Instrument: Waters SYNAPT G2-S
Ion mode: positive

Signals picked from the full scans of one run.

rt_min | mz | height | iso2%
12.51 | 393.309 | 4.0e2 | -
12.51 | 285.331 | 3.1e2 | -
12.51 | 723.506 | 2.9e2 | -
12.51 | 630.619 | 2.7e2 | -
12.51 | 421.342 | 2.4e2 | -
12.51 | 985.718 | 2.3e2 | -
12.51 | 688.155 | 2.2e2 | -
12.51 | 329.320 | 2.2e2 | -
12.51 | 321.240 | 2.4e2 | -
12.51 | 957.699 | 2.2e2 | -
12.51 | 335.278 | 3.3e2 | -
12.51 | 290.089 | 2.8e2 | -
12.51 | 329.247 | 2.4e2 | -
12.51 | 605.549 | 2.3e2 | -
12.51 | 942.724 | 2.2e2 | -
12.52 | 929.742 | 4.7e2 | -
12.52 | 766.534 | 4.7e2 | -
12.52 | 941.698 | 2.8e2 | -
12.52 | 255.233 | 2.7e2 | -
12.52 | 570.424 | 2.6e2 | -
12.52 | 943.723 | 2.6e2 | -
12.52 | 565.313 | 3.2e2 | -
12.53 | 379.306 | 3.3e2 | -
12.53 | 955.683 | 4.1e2 | -
12.53 | 929.716 | 3.2e2 | -
12.53 | 369.352 | 2.9e2 | -
12.53 | 499.353 | 2.7e2 | -
12.53 | 798.631 | 2.4e2 | -
12.53 | 493.389 | 2.5e2 | -
12.53 | 605.605 | 2.4e2 | -
12.54 | 771.613 | 3.6e2 | -
12.54 | 603.317 | 2.9e2 | -
12.54 | 600.512 | 2.8e2 | -
12.54 | 385.177 | 2.4e2 | -
12.54 | 945.792 | 2.3e2 | -
12.55 | 603.324 | 3.2e2 | -
12.56 | 325.214 | 2.5e2 | -
12.56 | 929.694 | 2.2e2 | -
12.56 | 871.574 | 2.2e2 | -
12.56 | 372.348 | 3.7e2 | -
12.56 | 909.701 | 3.4e2 | -
12.56 | 140.002 | 2.8e2 | -
12.56 | 383.280 | 2.4e2 | -
12.57 | 618.621 | 5.0e2 | -
12.57 | 393.305 | 3.9e2 | -
12.57 | 795.683 | 3.5e2 | -
12.57 | 854.585 | 2.2e2 | -
12.57 | 926.689 | 4.0e2 | -
12.57 | 171.149 | 3.1e2 | -
12.57 | 139.124 | 2.8e2 | -
12.57 | 429.316 | 2.7e2 | -
12.57 | 605.479 | 2.7e2 | -
12.57 | 290.086 | 2.7e2 | -
12.57 | 589.482 | 2.7e2 | -
12.57 | 945.720 | 2.6e2 | -
12.57 | 409.283 | 2.2e2 | -
12.57 | 556.438 | 4.8e2 | -
12.57 | 350.251 | 4.1e2 | -
12.57 | 912.745 | 3.4e2 | -
12.57 | 1159.817 | 3.1e2 | -
12.57 | 937.747 | 2.6e2 | -
12.57 | 297.240 | 2.5e2 | -
12.57 | 282.281 | 2.5e2 | -
12.57 | 815.570 | 2.3e2 | -
12.58 | 885.716 | 4.3e2 | -
12.58 | 766.531 | 3.8e2 | -
12.58 | 133.086 | 3.1e2 | -
12.58 | 417.336 | 3.1e2 | -
12.58 | 334.337 | 2.6e2 | -
12.58 | 360.365 | 2.5e2 | -
12.58 | 617.512 | 2.5e2 | -
12.58 | 973.694 | 2.4e2 | -
12.58 | 663.458 | 3.7e2 | -
12.58 | 930.728 | 3.0e2 | -
12.58 | 792.673 | 2.8e2 | -
12.58 | 365.136 | 2.6e2 | -
12.58 | 454.374 | 2.2e2 | -
12.58 | 927.722 | 4.9e2 | -
12.58 | 678.480 | 3.9e2 | -
12.58 | 493.387 | 3.0e2 | -
12.58 | 570.455 | 3.0e2 | -
12.58 | 337.272 | 2.6e2 | -
12.58 | 89.060 | 2.4e2 | -
12.58 | 813.601 | 2.4e2 | -
12.59 | 578.520 | 2.8e2 | -
12.59 | 279.231 | 3.7e2 | -
12.59 | 910.709 | 3.7e2 | -
12.59 | 614.483 | 2.2e2 | -
12.59 | 413.268 | 2.1e2 | -
12.59 | 471.237 | 4.0e2 | -
12.59 | 354.285 | 3.9e2 | -
12.59 | 507.309 | 2.9e2 | -
12.59 | 790.587 | 2.8e2 | -
12.59 | 928.730 | 2.8e2 | -
12.59 | 635.453 | 2.4e2 | -
12.59 | 605.546 | 2.2e2 | -
12.59 | 316.285 | 2.2e2 | -
12.60 | 955.682 | 2.9e2 | -
12.60 | 887.723 | 2.8e2 | -
12.60 | 801.585 | 2.6e2 | -
12.60 | 341.092 | 3.7e2 | -
12.60 | 363.314 | 3.5e2 | -
12.60 | 439.340 | 2.4e2 | -
12.60 | 603.321 | 2.3e2 | -
12.61 | 935.731 | 2.3e2 | -
12.61 | 925.677 | 2.2e2 | -
12.61 | 301.140 | 4.9e2 | -
12.61 | 369.296 | 3.6e2 | -
12.61 | 400.378 | 3.4e2 | -
12.61 | 771.604 | 3.2e2 | -
12.61 | 927.689 | 2.9e2 | -
12.61 | 795.690 | 2.7e2 | -
12.61 | 487.213 | 3.7e2 | -
12.61 | 372.348 | 3.4e2 | -
12.61 | 369.355 | 3.3e2 | -
12.61 | 314.341 | 2.7e2 | -
12.61 | 583.326 | 2.2e2 | -
12.61 | 723.506 | 2.1e2 | -
12.62 | 634.453 | 4.8e2 | -
12.62 | 272.256 | 4.5e2 | -
12.62 | 367.336 | 2.6e2 | -
12.62 | 943.702 | 2.3e2 | -
12.62 | 605.480 | 2.3e2 | -
12.62 | 299.260 | 2.3e2 | -
12.62 | 967.711 | 2.3e2 | -
12.62 | 577.511 | 3.9e2 | -
12.62 | 507.367 | 2.9e2 | -
12.63 | 956.742 | 5.0e2 | -
12.63 | 228.232 | 4.0e2 | -
12.63 | 601.516 | 4.0e2 | -
12.63 | 745.449 | 2.6e2 | -
12.63 | 467.379 | 2.5e2 | -
12.63 | 409.284 | 2.2e2 | -
12.63 | 663.450 | 4.2e2 | -
12.63 | 607.554 | 3.8e2 | -
12.63 | 622.793 | 3.4e2 | -
12.63 | 343.296 | 3.3e2 | -
12.63 | 449.253 | 3.2e2 | -
12.63 | 551.502 | 2.7e2 | -
12.63 | 327.234 | 2.6e2 | -
12.63 | 941.690 | 2.6e2 | -
12.63 | 603.535 | 2.4e2 | -
12.63 | 526.393 | 2.4e2 | -
12.66 | 441.297 | 3.7e2 | -
12.66 | 512.419 | 3.3e2 | -
12.66 | 368.425 | 2.9e2 | -
12.66 | 945.784 | 2.7e2 | -
12.66 | 407.339 | 2.4e2 | -
12.66 | 441.324 | 2.4e2 | -
12.66 | 371.328 | 2.4e2 | -
12.66 | 927.725 | 3.9e2 | -
12.66 | 393.301 | 2.8e2 | -
12.66 | 578.517 | 2.7e2 | -
12.66 | 642.517 | 2.4e2 | -
12.67 | 591.496 | 3.9e2 | -
12.67 | 363.308 | 3.7e2 | -
12.67 | 785.599 | 3.5e2 | -
12.67 | 771.610 | 3.1e2 | -
12.67 | 907.698 | 2.5e2 | -
12.67 | 939.677 | 2.3e2 | -
12.67 | 589.482 | 2.3e2 | -
12.67 | 930.740 | 4.5e2 | -
12.67 | 467.372 | 4.5e2 | -
12.67 | 663.459 | 3.9e2 | -
12.67 | 547.408 | 3.7e2 | -
12.67 | 618.614 | 3.7e2 | -
12.67 | 957.684 | 2.5e2 | -
12.67 | 644.493 | 2.5e2 | -
12.67 | 937.758 | 2.4e2 | -
12.67 | 787.582 | 2.4e2 | -
12.67 | 485.349 | 2.4e2 | -
12.67 | 815.567 | 2.3e2 | -
12.67 | 217.106 | 2.3e2 | -
12.67 | 522.603 | 3.6e2 | -
12.67 | 797.621 | 3.4e2 | -
12.67 | 955.746 | 3.1e2 | -
12.67 | 600.469 | 2.7e2 | -
12.67 | 790.590 | 2.6e2 | -
12.67 | 899.669 | 2.4e2 | -
12.67 | 576.504 | 2.3e2 | -
12.67 | 923.693 | 2.3e2 | -
12.67 | 325.213 | 2.2e2 | -
12.68 | 911.713 | 3.1e2 | -
12.68 | 686.548 | 3.1e2 | -
12.68 | 392.348 | 2.5e2 | -
12.68 | 551.330 | 3.4e2 | -
12.68 | 959.736 | 2.7e2 | -
12.69 | 384.333 | 4.8e2 | -
12.69 | 441.298 | 4.6e2 | -
12.69 | 151.098 | 4.1e2 | -
12.69 | 171.150 | 3.7e2 | -
12.69 | 443.337 | 2.8e2 | -
12.69 | 482.407 | 2.1e2 | -
12.69 | 887.726 | 2.9e2 | -
12.69 | 785.588 | 2.4e2 | -
12.69 | 834.604 | 2.3e2 | -
12.69 | 183.193 | 2.3e2 | -
12.69 | 767.658 | 3.3e2 | -
12.69 | 885.705 | 2.7e2 | -
12.69 | 901.715 | 2.6e2 | -
12.69 | 393.318 | 2.6e2 | -
12.69 | 204.088 | 2.6e2 | -
12.69 | 140.003 | 2.5e2 | -
12.69 | 701.530 | 2.2e2 | -
12.70 | 941.707 | 3.1e2 | -
12.70 | 578.525 | 2.9e2 | -
12.70 | 397.295 | 2.6e2 | -
12.70 | 952.708 | 2.3e2 | -
12.70 | 474.402 | 3.3e2 | -
12.70 | 327.236 | 3.0e2 | -
12.70 | 617.513 | 2.9e2 | -
12.70 | 935.729 | 2.8e2 | -
12.70 | 408.368 | 2.6e2 | -
12.70 | 901.688 | 2.6e2 | -
12.70 | 413.295 | 2.5e2 | -
12.70 | 419.276 | 2.5e2 | -
12.70 | 468.390 | 3.5e2 | -
12.70 | 413.267 | 2.6e2 | -
12.70 | 301.141 | 2.6e2 | -
12.71 | 927.706 | 4.7e2 | -
12.71 | 608.570 | 4.2e2 | -
12.71 | 458.346 | 3.8e2 | -
12.71 | 573.487 | 3.1e2 | -
12.71 | 787.596 | 3.1e2 | -
12.71 | 591.430 | 2.4e2 | -
12.72 | 551.334 | 4.7e2 | -
12.73 | 633.640 | 4.7e2 | -
12.73 | 369.351 | 4.2e2 | -
12.73 | 925.723 | 3.2e2 | -
12.73 | 855.596 | 2.6e2 | -
12.73 | 657.509 | 2.4e2 | -
12.73 | 522.598 | 4.9e2 | -
12.73 | 913.745 | 3.6e2 | -
12.73 | 884.701 | 3.6e2 | -
12.73 | 766.663 | 3.5e2 | -
12.73 | 967.729 | 3.3e2 | -
12.73 | 515.264 | 3.2e2 | -
12.73 | 570.457 | 2.6e2 | -
12.73 | 526.431 | 2.5e2 | -
12.73 | 615.486 | 2.3e2 | -
12.73 | 369.124 | 2.2e2 | -
12.73 | 925.681 | 5.0e2 | -
12.73 | 493.388 | 3.7e2 | -
12.73 | 953.739 | 3.4e2 | -
12.73 | 578.520 | 3.1e2 | -
12.73 | 634.460 | 2.4e2 | -
12.73 | 507.307 | 2.3e2 | -
12.74 | 372.349 | 4.7e2 | -
12.74 | 663.451 | 4.5e2 | -
12.74 | 912.724 | 3.9e2 | -
12.74 | 341.094 | 2.9e2 | -
12.74 | 957.764 | 2.7e2 | -
12.74 | 821.661 | 2.3e2 | -
12.74 | 927.699 | 4.0e2 | -
12.74 | 945.783 | 2.9e2 | -
12.74 | 954.731 | 2.5e2 | -
12.74 | 804.608 | 2.3e2 | -
12.74 | 304.299 | 3.5e2 | -
12.74 | 702.504 | 3.0e2 | -
12.74 | 407.336 | 2.9e2 | -
12.74 | 512.417 | 2.6e2 | -
12.74 | 290.088 | 2.5e2 | -
12.74 | 547.399 | 2.3e2 | -
12.74 | 282.281 | 2.3e2 | -
12.75 | 794.690 | 4.6e2 | -
12.75 | 400.374 | 4.2e2 | -
12.75 | 170.130 | 3.8e2 | -
12.75 | 576.512 | 2.8e2 | -
12.75 | 591.430 | 2.5e2 | -
12.75 | 786.588 | 2.4e2 | -
12.75 | 678.481 | 4.8e2 | -
12.75 | 546.406 | 4.7e2 | -
12.75 | 531.236 | 4.5e2 | -
12.75 | 392.346 | 4.5e2 | -
12.75 | 899.693 | 2.9e2 | -
12.75 | 641.505 | 2.2e2 | -
12.76 | 957.743 | 4.2e2 | -
12.76 | 642.522 | 3.1e2 | -
12.76 | 913.734 | 3.1e2 | -
12.76 | 598.492 | 2.7e2 | -
12.76 | 785.598 | 2.6e2 | -
12.76 | 771.609 | 2.3e2 | -
12.76 | 343.296 | 4.5e2 | -
12.76 | 945.795 | 4.0e2 | -
12.76 | 967.715 | 2.8e2 | -
12.76 | 327.235 | 2.7e2 | -
12.76 | 393.308 | 4.0e2 | -
12.76 | 441.321 | 3.7e2 | -
12.76 | 733.552 | 2.8e2 | -
12.76 | 679.484 | 2.2e2 | -
12.77 | 284.295 | 5.0e2 | -
12.77 | 817.615 | 2.8e2 | -
12.77 | 869.722 | 2.7e2 | -
12.77 | 633.643 | 2.7e2 | -
12.77 | 371.327 | 2.4e2 | -
12.77 | 240.231 | 4.6e2 | -
12.77 | 523.604 | 3.6e2 | -
12.77 | 279.233 | 3.5e2 | -
12.77 | 151.040 | 2.9e2 | -
12.77 | 369.298 | 2.8e2 | -
12.77 | 941.707 | 2.4e2 | -
12.77 | 381.254 | 4.6e2 | -
12.77 | 192.160 | 2.2e2 | -
12.77 | 854.579 | 2.1e2 | -
12.78 | 937.746 | 3.4e2 | -
12.78 | 955.695 | 2.8e2 | -
12.78 | 403.364 | 2.4e2 | -
12.78 | 503.376 | 2.3e2 | -
12.78 | 577.526 | 4.9e2 | -
12.78 | 787.579 | 4.1e2 | -
12.78 | 761.591 | 3.1e2 | -
12.78 | 493.390 | 2.7e2 | -
12.78 | 799.591 | 2.7e2 | -
12.78 | 570.459 | 2.4e2 | -
12.78 | 658.510 | 2.2e2 | -
12.78 | 458.350 | 4.6e2 | -
12.78 | 881.683 | 3.7e2 | -
12.78 | 579.526 | 3.3e2 | -
12.78 | 743.578 | 2.6e2 | -
12.78 | 884.703 | 2.4e2 | -
12.78 | 957.694 | 2.3e2 | -
12.78 | 139.123 | 2.2e2 | -
12.78 | 935.737 | 2.2e2 | -
12.79 | 89.060 | 4.0e2 | -
12.79 | 436.371 | 3.1e2 | -
12.79 | 973.690 | 3.0e2 | -
12.79 | 417.337 | 2.9e2 | -
12.79 | 899.674 | 2.8e2 | -
12.79 | 630.617 | 2.8e2 | -
12.79 | 798.633 | 2.7e2 | -
12.79 | 413.264 | 2.5e2 | -
12.80 | 595.360 | 4.6e2 | -
12.80 | 913.719 | 3.5e2 | -
12.80 | 732.544 | 3.1e2 | -
12.80 | 619.314 | 3.0e2 | -
12.80 | 329.316 | 3.0e2 | -
12.80 | 886.717 | 2.2e2 | -
12.80 | 473.323 | 2.2e2 | -
12.81 | 722.508 | 4.0e2 | -
12.81 | 941.690 | 3.8e2 | -
12.81 | 955.762 | 3.8e2 | -
12.81 | 721.507 | 3.7e2 | -
12.81 | 575.264 | 3.2e2 | -
12.81 | 280.266 | 2.2e2 | -
12.81 | 766.531 | 4.5e2 | -
12.81 | 407.337 | 2.8e2 | -
12.81 | 947.789 | 2.3e2 | -
12.81 | 388.395 | 3.5e2 | -
12.81 | 290.087 | 2.6e2 | -
12.81 | 589.480 | 2.6e2 | -
12.81 | 931.753 | 2.5e2 | -
12.82 | 591.499 | 3.5e2 | -
12.82 | 951.723 | 3.2e2 | -
12.82 | 397.300 | 2.9e2 | -
12.82 | 927.735 | 2.7e2 | -
12.82 | 969.732 | 2.6e2 | -
12.82 | 829.613 | 2.5e2 | -
12.82 | 465.352 | 2.7e2 | -
12.82 | 554.463 | 2.6e2 | -
12.82 | 443.336 | 2.5e2 | -
12.82 | 616.499 | 3.2e2 | -
12.82 | 766.645 | 3.0e2 | -
12.82 | 930.721 | 2.3e2 | -
12.83 | 604.603 | 5.0e2 | -
12.83 | 945.721 | 3.8e2 | -
12.83 | 453.398 | 2.6e2 | -
12.83 | 945.779 | 2.6e2 | -
12.83 | 973.683 | 2.4e2 | -
12.83 | 353.266 | 2.4e2 | -
12.83 | 631.485 | 4.0e2 | -
12.83 | 658.510 | 3.4e2 | -
12.83 | 787.579 | 3.2e2 | -
12.83 | 468.392 | 3.2e2 | -
12.83 | 241.237 | 2.8e2 | -
12.83 | 367.337 | 2.3e2 | -
12.83 | 813.598 | 2.2e2 | -
12.83 | 722.500 | 3.8e2 | -
12.83 | 925.716 | 3.7e2 | -
12.83 | 281.248 | 3.3e2 | -
12.83 | 151.097 | 3.3e2 | -
12.83 | 811.603 | 2.5e2 | -
12.83 | 801.591 | 2.5e2 | -
12.84 | 668.618 | 3.2e2 | -
12.84 | 1131.789 | 2.9e2 | -
12.84 | 817.576 | 2.9e2 | -
12.84 | 279.231 | 2.7e2 | -
12.84 | 369.126 | 2.5e2 | -
12.84 | 959.725 | 2.2e2 | -
12.84 | 780.677 | 4.6e2 | -
12.84 | 559.290 | 3.6e2 | -
12.84 | 945.785 | 3.3e2 | -
12.84 | 630.623 | 3.2e2 | -
12.84 | 598.488 | 2.8e2 | -
12.84 | 815.602 | 2.5e2 | -
12.84 | 485.350 | 2.5e2 | -
12.84 | 935.735 | 2.4e2 | -
12.84 | 324.326 | 2.2e2 | -
12.85 | 885.719 | 4.6e2 | -
12.85 | 956.735 | 4.4e2 | -
12.85 | 913.738 | 4.4e2 | -
